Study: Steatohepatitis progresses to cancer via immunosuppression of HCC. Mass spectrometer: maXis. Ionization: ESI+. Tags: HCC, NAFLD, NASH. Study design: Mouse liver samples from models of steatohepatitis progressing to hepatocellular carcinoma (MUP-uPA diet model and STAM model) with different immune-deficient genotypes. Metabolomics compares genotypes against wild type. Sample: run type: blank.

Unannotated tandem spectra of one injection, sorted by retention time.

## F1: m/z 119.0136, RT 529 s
m=80.9381 i=365
m=85.0058 i=519
m=87.0032 i=442
m=90.9378 i=384
m=98.9332 i=538
m=100.0762 i=653
m=107.9410 i=384
m=108.0114 i=999
m=108.9457 i=346
m=111.9684 i=653
m=113.9629 i=500
m=115.9622 i=480
m=116.9703 i=538
m=119.0159 i=807

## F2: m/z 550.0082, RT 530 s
m=115.9600 i=162
m=234.9372 i=102
m=254.9744 i=114
m=260.1190 i=97
m=363.8917 i=92
m=417.2881 i=80
m=426.4644 i=82
m=433.7655 i=104
m=437.9322 i=92
m=458.1771 i=80
m=509.1366 i=104
m=526.0028 i=109
m=526.9913 i=999
m=527.5064 i=234
m=527.9866 i=134
m=538.4969 i=104
m=545.7803 i=122
m=547.3695 i=137

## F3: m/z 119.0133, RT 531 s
m=80.9292 i=385
m=97.0107 i=526
m=98.9471 i=824
m=106.0188 i=946
m=108.0121 i=999
m=108.9597 i=333
m=112.9790 i=298
m=113.9456 i=421
m=113.9597 i=333

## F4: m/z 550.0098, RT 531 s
m=115.9585 i=303
m=133.9710 i=511
m=200.9861 i=167
m=226.0435 i=167
m=250.9126 i=154
m=283.0008 i=158
m=287.0624 i=145
m=319.2767 i=145
m=429.8227 i=208
m=442.0439 i=158
m=509.8346 i=267
m=519.0222 i=145
m=525.9930 i=258
m=526.9914 i=999
m=527.4859 i=194
m=528.5495 i=158
m=538.4997 i=221
m=539.0132 i=217

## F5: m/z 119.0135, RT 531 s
m=77.9144 i=245
m=85.9390 i=224
m=94.9430 i=816
m=98.9499 i=897
m=99.0144 i=571
m=100.0738 i=489
m=107.0162 i=938
m=107.9410 i=530
m=108.0131 i=999
m=109.0090 i=979
m=109.0339 i=510
m=113.9148 i=367
m=117.0133 i=734

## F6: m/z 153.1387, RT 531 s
m=90.0612 i=51
m=107.9571 i=288
m=109.9568 i=149
m=112.0046 i=73
m=112.1085 i=54
m=113.9615 i=73
m=119.0167 i=51
m=125.9619 i=32
m=126.9623 i=76
m=130.9651 i=49
m=131.9725 i=49
m=132.9706 i=59
m=134.0616 i=66
m=141.0529 i=42
m=143.9478 i=71
m=146.9765 i=59
m=147.9785 i=78
m=153.1399 i=999

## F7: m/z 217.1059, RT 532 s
m=113.9669 i=103
m=131.9314 i=76
m=133.9273 i=259
m=133.9714 i=86
m=141.0843 i=100
m=151.9363 i=252
m=160.0072 i=100
m=169.0028 i=100
m=170.9816 i=66
m=172.9916 i=80
m=173.9562 i=37
m=174.9585 i=70
m=175.9591 i=66
m=182.9362 i=153
m=192.9717 i=139
m=193.9817 i=100
m=196.0088 i=80
m=217.1082 i=999

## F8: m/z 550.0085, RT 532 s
m=74.9318 i=93
m=107.0691 i=59
m=113.9679 i=74
m=115.9571 i=104
m=133.9673 i=203
m=190.9533 i=59
m=207.0084 i=66
m=299.9309 i=110
m=321.9306 i=74
m=342.9282 i=57
m=343.2956 i=76
m=437.4568 i=72
m=449.1245 i=70
m=497.3775 i=64
m=526.9948 i=999
m=527.5018 i=239
m=528.0040 i=72
m=547.3803 i=61

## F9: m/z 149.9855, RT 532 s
m=85.9406 i=82
m=90.9039 i=87
m=103.9468 i=119
m=105.9612 i=999
m=107.9555 i=92
m=110.0113 i=192
m=125.9443 i=110
m=126.9736 i=115
m=130.9602 i=96
m=131.9220 i=92
m=132.9576 i=133
m=133.9279 i=69
m=140.9486 i=137
m=144.9501 i=87
m=149.9862 i=105

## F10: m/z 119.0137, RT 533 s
m=80.9376 i=999
m=91.0209 i=409
m=93.0162 i=868
m=96.0079 i=344
m=98.9506 i=377
m=99.9477 i=770
m=104.9582 i=311
m=105.0126 i=475
m=108.0077 i=541
m=112.0140 i=622
m=112.9742 i=344
m=113.9633 i=377
m=119.0108 i=508

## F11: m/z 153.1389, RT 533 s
m=107.9581 i=42
m=109.9580 i=150
m=110.0710 i=59
m=113.9617 i=103
m=127.9657 i=32
m=129.9771 i=35
m=131.9731 i=25
m=132.0180 i=54
m=133.0487 i=37
m=134.9530 i=131
m=142.9655 i=29
m=147.9727 i=35
m=148.9741 i=35
m=153.1396 i=999

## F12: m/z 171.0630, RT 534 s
m=99.0036 i=107
m=106.9605 i=100
m=107.9591 i=78
m=108.9589 i=78
m=116.9615 i=71
m=120.0243 i=124
m=125.9676 i=71
m=129.9334 i=153
m=130.0065 i=195
m=131.9334 i=117
m=148.0191 i=224
m=148.9759 i=235
m=149.9322 i=334
m=155.9686 i=82
m=158.0018 i=75
m=158.9689 i=156
m=168.9274 i=92
m=171.0618 i=999

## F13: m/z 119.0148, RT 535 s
m=81.9452 i=377
m=97.9616 i=283
m=98.9483 i=962
m=108.0134 i=999
m=108.9415 i=490
m=116.9662 i=490
m=117.0126 i=622
m=119.0138 i=622

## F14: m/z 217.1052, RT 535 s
m=131.9705 i=52
m=133.9267 i=108
m=134.9707 i=59
m=149.0132 i=82
m=151.9402 i=165
m=153.0910 i=78
m=153.9339 i=61
m=169.9966 i=59
m=172.0619 i=66
m=174.9274 i=54
m=174.9438 i=56
m=174.9781 i=118
m=176.0685 i=66
m=177.0064 i=134
m=192.9695 i=103
m=195.0158 i=52
m=205.9929 i=56
m=217.1049 i=999

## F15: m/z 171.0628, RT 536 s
m=88.9520 i=50
m=107.9616 i=125
m=108.9494 i=90
m=130.0832 i=78
m=131.9268 i=137
m=131.9753 i=93
m=132.0046 i=81
m=134.0854 i=50
m=136.0776 i=109
m=146.0051 i=118
m=148.0171 i=215
m=148.9752 i=165
m=149.0263 i=96
m=149.9416 i=345
m=149.9867 i=65
m=150.0160 i=125
m=158.9725 i=47
m=171.0621 i=999

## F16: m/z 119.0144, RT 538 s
m=76.9306 i=583
m=77.0048 i=888
m=94.9422 i=860
m=98.9465 i=555
m=98.9962 i=555
m=100.0749 i=638
m=106.0225 i=999
m=108.0115 i=777
m=108.9437 i=638
m=113.9632 i=583
m=116.0379 i=583

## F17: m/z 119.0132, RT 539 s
m=80.9391 i=253
m=90.9026 i=275
m=98.9486 i=551
m=100.9430 i=241
m=106.9651 i=195
m=107.0158 i=230
m=108.0155 i=999
m=108.9977 i=287
m=117.0134 i=390
m=119.0142 i=677

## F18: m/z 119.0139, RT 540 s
m=76.9333 i=275
m=80.9382 i=250
m=82.9297 i=387
m=85.0547 i=599
m=91.0648 i=137
m=98.9498 i=999
m=99.0098 i=400
m=100.0739 i=412
m=108.0073 i=200
m=108.9336 i=212
m=110.9639 i=462
m=113.9392 i=450

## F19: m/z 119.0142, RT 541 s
m=76.9314 i=279
m=90.9484 i=360
m=94.9400 i=256
m=96.0092 i=999
m=97.0128 i=349
m=98.9441 i=465
m=99.0319 i=372
m=113.9636 i=174
m=117.0184 i=325

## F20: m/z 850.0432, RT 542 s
m=204.0879 i=215
m=265.1933 i=126
m=471.1270 i=141
m=471.9630 i=134
m=477.8042 i=115
m=486.8371 i=137
m=620.5884 i=115
m=620.9279 i=119
m=675.9904 i=115
m=696.7608 i=115
m=701.2798 i=123
m=783.6875 i=119
m=805.0654 i=123
m=807.9991 i=999
m=808.9952 i=234
m=810.0126 i=119
m=825.1472 i=160
m=850.0385 i=817

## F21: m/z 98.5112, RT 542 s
m=76.9970 i=13
m=77.9327 i=20
m=77.9965 i=84
m=78.0342 i=16
m=82.9941 i=17
m=86.0068 i=43
m=86.9681 i=16
m=87.0027 i=999
m=87.0797 i=22
m=87.1104 i=17
m=88.0027 i=28
m=90.9469 i=47
m=95.0073 i=17
m=95.9426 i=10
m=96.0082 i=827
m=97.0095 i=19

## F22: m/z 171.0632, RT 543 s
m=106.0446 i=124
m=128.1136 i=176
m=129.9790 i=95
m=130.0071 i=133
m=131.9243 i=300
m=132.0065 i=214
m=137.9629 i=90
m=142.1215 i=128
m=147.8735 i=138
m=147.9396 i=128
m=148.0188 i=338
m=148.9782 i=309
m=149.0025 i=133
m=149.9412 i=866
m=151.9495 i=124
m=164.0347 i=124
m=167.9539 i=133
m=171.0625 i=999

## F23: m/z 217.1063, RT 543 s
m=111.9851 i=41
m=115.9638 i=74
m=120.0786 i=58
m=131.9680 i=48
m=133.8985 i=46
m=133.9260 i=154
m=145.0030 i=48
m=152.9974 i=62
m=156.0088 i=46
m=169.9540 i=60
m=174.0016 i=76
m=174.9519 i=184
m=176.9632 i=69
m=181.9942 i=74
m=190.9922 i=62
m=191.9999 i=122
m=192.9754 i=55
m=217.1070 i=999

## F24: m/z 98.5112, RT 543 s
m=76.9988 i=26
m=77.9974 i=51
m=86.0077 i=94
m=87.0028 i=999
m=87.0825 i=34
m=88.0053 i=85
m=88.9007 i=27
m=90.0337 i=26
m=90.9450 i=18
m=92.8783 i=13
m=95.0106 i=93
m=96.0089 i=657

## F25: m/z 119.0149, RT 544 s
m=80.9346 i=372
m=94.8871 i=372
m=98.9484 i=999
m=100.9365 i=235
m=108.0000 i=137
m=108.0157 i=735
m=109.9380 i=235
m=117.0146 i=343

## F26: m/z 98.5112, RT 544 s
m=78.0002 i=57
m=80.9381 i=19
m=86.0070 i=68
m=87.0030 i=999
m=88.0014 i=36
m=90.0069 i=37
m=90.9432 i=44
m=95.0097 i=105
m=96.0079 i=671
m=97.0072 i=27

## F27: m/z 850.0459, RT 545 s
m=186.0742 i=130
m=204.0853 i=76
m=217.1118 i=71
m=299.2623 i=74
m=364.3176 i=89
m=488.9320 i=89
m=539.3943 i=74
m=561.2654 i=81
m=577.7897 i=92
m=655.9623 i=122
m=675.9886 i=150
m=760.9205 i=76
m=806.9581 i=86
m=807.9373 i=114
m=808.0029 i=999
m=809.0074 i=252
m=847.7381 i=81
m=850.0449 i=506

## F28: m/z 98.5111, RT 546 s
m=77.0016 i=29
m=77.9978 i=127
m=86.8854 i=24
m=86.9726 i=13
m=87.0027 i=999
m=87.0846 i=19
m=95.0095 i=26
m=96.0084 i=905
m=97.0094 i=46

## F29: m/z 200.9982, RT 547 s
m=100.9304 i=207
m=118.9416 i=155
m=131.9728 i=99
m=138.9766 i=108
m=148.9783 i=336
m=155.9691 i=134
m=156.9830 i=194
m=158.9622 i=103
m=159.9672 i=220
m=176.9632 i=177
m=177.9806 i=999
m=178.9789 i=293
m=182.9509 i=134
m=182.9734 i=168
m=194.9628 i=121
m=195.9620 i=211
m=196.9804 i=151
m=201.0020 i=177

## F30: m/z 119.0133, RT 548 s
m=76.9268 i=386
m=80.9372 i=432
m=84.9363 i=386
m=90.8993 i=522
m=94.9427 i=590
m=95.0094 i=590
m=98.9491 i=409
m=107.0137 i=636
m=108.0122 i=613
m=108.9479 i=886
m=108.9587 i=841
m=109.0220 i=999

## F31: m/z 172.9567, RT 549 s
m=90.9044 i=138
m=104.0032 i=74
m=123.0224 i=83
m=129.9340 i=74
m=131.9303 i=737
m=132.0040 i=215
m=132.9553 i=141
m=133.9277 i=195
m=148.9768 i=397
m=149.0369 i=99
m=149.9401 i=999
m=150.0148 i=416
m=150.9789 i=77
m=155.9757 i=144
m=158.9676 i=141
m=161.0638 i=106
m=167.9449 i=122
m=168.9859 i=115

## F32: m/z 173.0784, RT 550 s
m=86.1045 i=73
m=90.9006 i=92
m=95.0453 i=60
m=131.9298 i=496
m=132.0052 i=223
m=133.9247 i=65
m=148.9543 i=68
m=148.9768 i=92
m=149.9405 i=498
m=149.9755 i=63
m=150.0157 i=295
m=150.9728 i=206
m=155.1241 i=68
m=158.9473 i=80
m=159.9890 i=70
m=160.9800 i=77
m=167.9517 i=237
m=173.0790 i=999

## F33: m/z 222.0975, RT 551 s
m=97.9663 i=348
m=126.9960 i=267
m=131.9765 i=385
m=136.0089 i=292
m=141.9598 i=509
m=155.9754 i=248
m=157.9723 i=379
m=159.9712 i=620
m=168.0336 i=230
m=169.0415 i=248
m=171.0146 i=819
m=175.9846 i=261
m=182.9872 i=472
m=199.0823 i=348
m=200.9759 i=416
m=204.9910 i=391
m=210.9554 i=285
m=211.0871 i=999

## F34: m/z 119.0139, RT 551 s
m=80.9342 i=999
m=94.9418 i=922
m=98.9521 i=487
m=106.0116 i=897
m=108.0092 i=692
m=108.9170 i=666
m=116.9582 i=615
m=119.0105 i=692

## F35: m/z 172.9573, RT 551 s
m=90.9002 i=119
m=116.9688 i=76
m=121.0044 i=62
m=129.9945 i=68
m=131.9290 i=543
m=132.9702 i=108
m=134.9731 i=93
m=139.9250 i=71
m=148.9771 i=156
m=149.9408 i=999
m=150.0116 i=99
m=150.0627 i=79
m=150.9735 i=88
m=151.0152 i=99
m=151.9417 i=96
m=167.0011 i=71
m=167.9534 i=161
m=168.9621 i=127

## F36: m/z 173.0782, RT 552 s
m=90.9041 i=49
m=97.0042 i=57
m=111.9858 i=71
m=118.0808 i=66
m=131.9301 i=436
m=131.9985 i=115
m=132.9598 i=80
m=148.9783 i=195
m=149.0228 i=55
m=149.9407 i=454
m=150.0135 i=166
m=150.0861 i=51
m=150.9749 i=93
m=166.9798 i=57
m=167.9542 i=93
m=167.9787 i=58
m=168.9588 i=67
m=173.0787 i=999

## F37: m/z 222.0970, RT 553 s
m=75.0252 i=272
m=97.9687 i=528
m=113.9623 i=405
m=126.9986 i=305
m=135.9980 i=305
m=146.0022 i=314
m=157.9745 i=528
m=159.9685 i=999
m=160.0350 i=314
m=166.9486 i=289
m=169.0411 i=726
m=171.0119 i=446
m=177.9798 i=289
m=182.9840 i=636
m=191.8762 i=272
m=200.9720 i=272
m=202.0840 i=281
m=211.0876 i=908

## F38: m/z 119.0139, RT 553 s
m=76.9312 i=153
m=80.9373 i=357
m=85.0035 i=306
m=90.8969 i=175
m=91.0002 i=153
m=98.0570 i=226
m=98.9475 i=999
m=100.0736 i=175
m=102.0910 i=219
m=107.0133 i=204
m=108.0124 i=962
m=112.9528 i=241
m=113.9625 i=292
m=114.0177 i=241
m=115.9347 i=146
m=115.9502 i=131
m=116.9716 i=146
m=119.0145 i=496

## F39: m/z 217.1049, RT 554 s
m=92.8982 i=78
m=133.9288 i=294
m=149.0134 i=103
m=151.9376 i=186
m=152.9402 i=55
m=161.8867 i=44
m=171.0130 i=64
m=174.9660 i=83
m=179.0124 i=44
m=180.0971 i=69
m=191.9960 i=53
m=195.0105 i=122
m=199.0824 i=50
m=204.1221 i=78
m=217.1038 i=999

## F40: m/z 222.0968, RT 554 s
m=113.9591 i=462
m=115.9804 i=330
m=124.9681 i=283
m=137.0083 i=424
m=141.9179 i=368
m=141.9572 i=622
m=143.9970 i=933
m=154.9910 i=405
m=159.9738 i=556
m=169.0435 i=537
m=177.9850 i=330
m=180.1234 i=452
m=182.9598 i=565
m=182.9878 i=386
m=184.9602 i=452
m=199.0863 i=349
m=211.0665 i=386
m=211.0913 i=999

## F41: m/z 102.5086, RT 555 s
m=79.0162 i=531
m=81.0126 i=73
m=88.0226 i=999
m=89.0265 i=139
m=90.0111 i=88
m=90.9990 i=349
m=91.9991 i=268
m=93.9532 i=49
m=97.0264 i=351
m=100.0061 i=212

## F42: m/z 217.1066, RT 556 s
m=112.9537 i=64
m=113.1326 i=72
m=125.9168 i=59
m=131.9745 i=57
m=131.9998 i=88
m=133.9242 i=170
m=149.9853 i=116
m=151.9348 i=245
m=152.9431 i=57
m=152.9902 i=59
m=155.9689 i=126
m=169.1968 i=77
m=171.0077 i=100
m=174.9524 i=265
m=192.9673 i=90
m=194.9761 i=155
m=197.1185 i=124
m=217.1058 i=999

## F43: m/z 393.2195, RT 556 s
m=75.0448 i=196
m=195.1234 i=688
m=228.9160 i=220
m=265.0143 i=177
m=284.8058 i=172
m=311.1674 i=201
m=315.0631 i=205
m=320.8153 i=186
m=327.1651 i=210
m=329.1760 i=922
m=346.1963 i=220
m=347.1899 i=999
m=348.1877 i=163
m=350.7931 i=172
m=359.0397 i=163
m=366.1960 i=201
m=377.3252 i=182
m=391.4106 i=401

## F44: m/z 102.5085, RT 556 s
m=79.0150 i=351
m=81.9934 i=47
m=88.0243 i=999
m=90.9976 i=125
m=97.0266 i=405
m=99.0059 i=128
m=100.0028 i=61
m=100.0898 i=71
m=100.1099 i=61
m=101.0055 i=74

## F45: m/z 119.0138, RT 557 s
m=75.0256 i=411
m=89.9620 i=274
m=90.9005 i=392
m=108.0133 i=882
m=113.9624 i=823
m=119.0131 i=999

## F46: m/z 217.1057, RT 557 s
m=113.9661 i=66
m=126.9852 i=41
m=133.9224 i=107
m=151.9409 i=53
m=154.9910 i=84
m=155.9925 i=68
m=163.9901 i=45
m=168.9047 i=45
m=173.0240 i=49
m=174.9518 i=125
m=181.1186 i=41
m=185.0025 i=59
m=190.9963 i=43
m=191.9932 i=45
m=192.9608 i=61
m=193.0079 i=43
m=193.9650 i=51
m=217.1065 i=999

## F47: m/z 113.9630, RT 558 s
m=81.9934 i=20
m=90.0010 i=9
m=90.9468 i=258
m=90.9999 i=118
m=91.9462 i=8
m=91.9982 i=10
m=93.9527 i=8
m=99.0067 i=8
m=100.0050 i=44
m=100.9412 i=42
m=101.0043 i=9
m=101.9418 i=8
m=103.0078 i=48
m=103.9445 i=12
m=107.8835 i=8
m=108.9346 i=8
m=108.9585 i=68
m=113.9630 i=999

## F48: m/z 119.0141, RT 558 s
m=90.9355 i=284
m=97.9538 i=238
m=98.9484 i=999
m=99.9610 i=108
m=108.9444 i=161
m=108.9612 i=184
m=111.9673 i=392
m=112.9792 i=169

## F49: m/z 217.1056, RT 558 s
m=95.0843 i=87
m=109.1021 i=68
m=113.9668 i=91
m=131.9713 i=55
m=133.9298 i=246
m=134.9254 i=91
m=135.0022 i=71
m=135.9248 i=139
m=151.9372 i=268
m=169.9479 i=81
m=174.9509 i=191
m=177.0080 i=126
m=195.0122 i=87
m=198.1760 i=71
m=206.1220 i=78
m=209.9821 i=61
m=211.9745 i=71
m=217.1049 i=999

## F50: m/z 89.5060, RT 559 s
m=76.9996 i=19
m=77.9971 i=174
m=82.9969 i=19
m=86.0051 i=150
m=86.8798 i=11
m=87.0030 i=999

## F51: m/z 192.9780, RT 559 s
m=89.0529 i=112
m=107.9589 i=486
m=131.9747 i=117
m=145.9850 i=158
m=149.9524 i=108
m=150.9329 i=140
m=151.9495 i=671
m=152.9558 i=185
m=153.0628 i=130
m=153.9501 i=122
m=160.9880 i=144
m=161.0714 i=149
m=163.0180 i=140
m=164.9843 i=117
m=167.0045 i=153
m=169.9602 i=999
m=171.9604 i=185
m=192.9784 i=274

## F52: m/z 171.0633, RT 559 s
m=84.9582 i=79
m=88.9032 i=87
m=107.9650 i=115
m=116.9732 i=123
m=125.9679 i=99
m=129.9335 i=79
m=130.0056 i=317
m=131.9324 i=186
m=132.9596 i=135
m=147.0106 i=91
m=148.9776 i=182
m=149.9336 i=111
m=149.9631 i=111
m=150.0120 i=170
m=154.9640 i=87
m=165.9513 i=91
m=167.9671 i=119
m=171.0601 i=999

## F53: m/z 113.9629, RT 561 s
m=74.9400 i=11
m=81.9928 i=16
m=83.0581 i=12
m=88.9693 i=8
m=90.0002 i=15
m=90.9464 i=317
m=90.9992 i=66
m=91.9475 i=9
m=91.9819 i=16
m=91.9991 i=26
m=100.0063 i=40
m=100.9409 i=52
m=102.9856 i=13
m=103.0086 i=17
m=108.9566 i=62
m=113.9626 i=999

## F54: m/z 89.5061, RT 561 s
m=77.0015 i=10
m=77.9980 i=42
m=79.0968 i=15
m=86.0050 i=125
m=87.0030 i=999
m=88.0039 i=25

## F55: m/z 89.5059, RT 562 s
m=77.9976 i=76
m=82.9957 i=26
m=86.0056 i=82
m=87.0026 i=999

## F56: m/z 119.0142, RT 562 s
m=76.9346 i=500
m=80.9354 i=297
m=83.9546 i=338
m=85.0051 i=513
m=96.0092 i=999
m=98.9458 i=675
m=108.0072 i=459
m=108.9097 i=243
m=111.9688 i=311
m=113.9621 i=567
m=117.0565 i=364

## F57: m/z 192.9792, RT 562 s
m=107.9589 i=166
m=121.9557 i=124
m=131.0051 i=77
m=135.0468 i=172
m=141.9693 i=89
m=144.9574 i=105
m=148.9907 i=153
m=149.0822 i=105
m=151.9489 i=999
m=152.9502 i=220
m=164.9843 i=549
m=169.9593 i=338
m=170.9645 i=172
m=178.9982 i=83
m=180.9822 i=89
m=186.9613 i=160
m=187.9757 i=115
m=192.9794 i=581

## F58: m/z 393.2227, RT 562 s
m=99.1197 i=249
m=165.0358 i=258
m=193.1080 i=244
m=195.1218 i=624
m=270.1003 i=175
m=303.1810 i=219
m=318.3216 i=195
m=326.8020 i=224
m=327.1609 i=288
m=329.1818 i=950
m=330.1939 i=229
m=331.1877 i=224
m=341.2792 i=180
m=347.1882 i=999
m=348.1883 i=214
m=371.2059 i=497
m=377.3267 i=288
m=388.2119 i=200

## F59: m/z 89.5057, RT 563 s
m=76.9998 i=10
m=77.9347 i=11
m=77.9974 i=70
m=82.9952 i=20
m=86.0041 i=51
m=86.1031 i=11
m=87.0031 i=999
m=87.0475 i=11
m=87.0736 i=12

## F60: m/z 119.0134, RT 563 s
m=76.9311 i=194
m=80.9384 i=507
m=84.9993 i=537
m=90.9020 i=194
m=98.9408 i=298
m=100.0281 i=417
m=100.9386 i=447
m=108.0163 i=447
m=109.0072 i=999
m=113.9646 i=373
m=113.9793 i=268
m=117.0129 i=746

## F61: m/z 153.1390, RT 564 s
m=107.9588 i=84
m=108.9593 i=41
m=109.9593 i=97
m=109.9892 i=56
m=113.9617 i=230
m=129.0639 i=69
m=135.1197 i=49
m=136.0943 i=64
m=153.1384 i=999

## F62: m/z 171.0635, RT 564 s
m=107.9547 i=77
m=109.9567 i=104
m=125.0356 i=81
m=130.0059 i=146
m=130.0855 i=161
m=130.9805 i=108
m=131.9298 i=246
m=138.9949 i=92
m=147.0096 i=81
m=147.9506 i=150
m=148.0145 i=184
m=148.9782 i=92
m=149.9412 i=246
m=150.0148 i=104
m=152.9307 i=69
m=153.9655 i=104
m=158.9723 i=146
m=171.0636 i=999

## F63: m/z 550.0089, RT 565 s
m=115.9572 i=191
m=133.9691 i=191
m=175.9776 i=92
m=223.0644 i=148
m=263.1870 i=122
m=299.0632 i=125
m=320.9306 i=168
m=371.1043 i=242
m=487.0866 i=105
m=492.0060 i=99
m=502.1217 i=140
m=506.0305 i=97
m=526.4937 i=92
m=526.9921 i=999
m=527.4951 i=242
m=527.9872 i=94
m=536.9972 i=135
m=538.5074 i=122

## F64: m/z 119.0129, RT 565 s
m=76.9329 i=276
m=80.9329 i=494
m=107.9969 i=689
m=108.0131 i=999
m=108.9140 i=310
m=110.0071 i=402
m=111.9677 i=321
m=113.9617 i=195

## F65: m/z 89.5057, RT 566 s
m=77.0007 i=10
m=77.9976 i=109
m=82.0000 i=13
m=82.9955 i=11
m=86.0059 i=72
m=87.0031 i=999

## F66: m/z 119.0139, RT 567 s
m=90.0915 i=283
m=98.9490 i=999
m=106.0205 i=616
m=108.0141 i=899
m=109.0158 i=633
m=112.9793 i=383
m=113.9579 i=333
m=117.0132 i=399

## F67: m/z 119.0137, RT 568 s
m=90.9304 i=381
m=94.9435 i=999
m=97.0139 i=618
m=98.9470 i=490
m=101.9551 i=327
m=104.9368 i=236
m=109.0035 i=581
m=112.0233 i=527
m=114.0234 i=618
m=119.0164 i=599

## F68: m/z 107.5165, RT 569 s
m=80.9390 i=419
m=86.0040 i=999
m=87.0018 i=548
m=95.0097 i=677
m=98.9414 i=419

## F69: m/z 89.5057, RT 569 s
m=76.9302 i=14
m=77.9979 i=123
m=82.9942 i=30
m=86.0058 i=158
m=86.9661 i=23
m=87.0030 i=999
m=88.0010 i=16

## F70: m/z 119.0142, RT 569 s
m=83.0463 i=378
m=97.0139 i=999
m=98.9480 i=681
m=102.9384 i=182
m=104.0076 i=424
m=107.0107 i=348
m=108.0160 i=545

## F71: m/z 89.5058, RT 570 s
m=77.9976 i=68
m=86.0058 i=47
m=86.9786 i=12
m=87.0023 i=999
m=87.0357 i=13
m=87.0509 i=12

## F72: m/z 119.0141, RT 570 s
m=85.9372 i=259
m=90.9019 i=106
m=90.9363 i=211
m=95.0148 i=250
m=96.0065 i=327
m=97.0060 i=144
m=98.9469 i=192
m=99.9448 i=192
m=108.0120 i=999
m=114.9398 i=327
m=114.9559 i=221
m=116.9696 i=288
m=119.0131 i=259

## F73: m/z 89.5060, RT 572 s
m=77.9977 i=74
m=82.9968 i=11
m=86.0056 i=59
m=87.0030 i=999
m=88.0024 i=22

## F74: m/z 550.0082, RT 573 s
m=80.0566 i=121
m=115.9597 i=264
m=133.9714 i=210
m=223.0630 i=368
m=225.0466 i=185
m=318.7964 i=126
m=340.0792 i=118
m=347.1833 i=163
m=355.0628 i=166
m=371.1001 i=250
m=383.2501 i=118
m=470.9860 i=140
m=484.4040 i=140
m=515.4084 i=146
m=525.9990 i=140
m=526.9925 i=999
m=527.5057 i=123
m=527.9952 i=140
